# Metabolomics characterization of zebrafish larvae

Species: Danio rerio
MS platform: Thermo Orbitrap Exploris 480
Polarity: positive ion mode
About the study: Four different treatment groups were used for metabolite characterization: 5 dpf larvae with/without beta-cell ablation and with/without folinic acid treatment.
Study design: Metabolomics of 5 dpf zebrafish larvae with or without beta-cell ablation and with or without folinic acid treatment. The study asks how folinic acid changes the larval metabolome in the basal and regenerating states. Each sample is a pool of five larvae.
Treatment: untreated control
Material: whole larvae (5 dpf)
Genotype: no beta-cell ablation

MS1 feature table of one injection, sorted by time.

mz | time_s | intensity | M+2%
237.087 | 399 | 1.2e5 | -
346.155 | 399 | 9.9e4 | -
201.066 | 399 | 8.2e4 | -
173.071 | 399 | 7.8e4 | -
262.040 | 399 | 7.5e4 | -
221.092 | 399 | 3.5e5 | -
160.037 | 399 | 2.1e5 | -
206.094 | 399 | 1.7e5 | -
175.086 | 399 | 1.7e5 | -
296.149 | 399 | 1.6e5 | -
218.128 | 399 | 1.3e5 | -
144.081 | 399 | 1.3e5 | -
409.187 | 399 | 9.3e4 | -
146.060 | 400 | 4.1e5 | -
170.060 | 400 | 1.7e5 | -
199.001 | 400 | 1.6e5 | -
130.065 | 400 | 1.2e5 | -
330.060 | 400 | 9.3e4 | -
200.104 | 400 | 7.9e4 | -
167.082 | 400 | 7.6e4 | -
189.069 | 400 | 7.4e4 | -
156.040 | 401 | 2.9e5 | -
346.055 | 401 | 2.2e5 | -
261.072 | 401 | 8.8e4 | -
91.054 | 401 | 7.4e4 | -
251.124 | 401 | 6.7e4 | -
276.049 | 401 | 5.7e5 | 9
497.162 | 401 | 5.2e5 | -
220.083 | 401 | 4.5e5 | -
166.079 | 401 | 2.9e5 | -
85.076 | 401 | 2.5e5 | -
239.090 | 401 | 2.4e5 | -
314.208 | 401 | 1.8e5 | -
282.057 | 401 | 1.1e5 | -
99.055 | 401 | 9.8e4 | -
197.111 | 401 | 9.7e4 | -
140.082 | 401 | 8.6e4 | -
101.071 | 401 | 8.2e4 | -
224.103 | 401 | 8.0e4 | -
83.060 | 401 | 7.9e4 | -
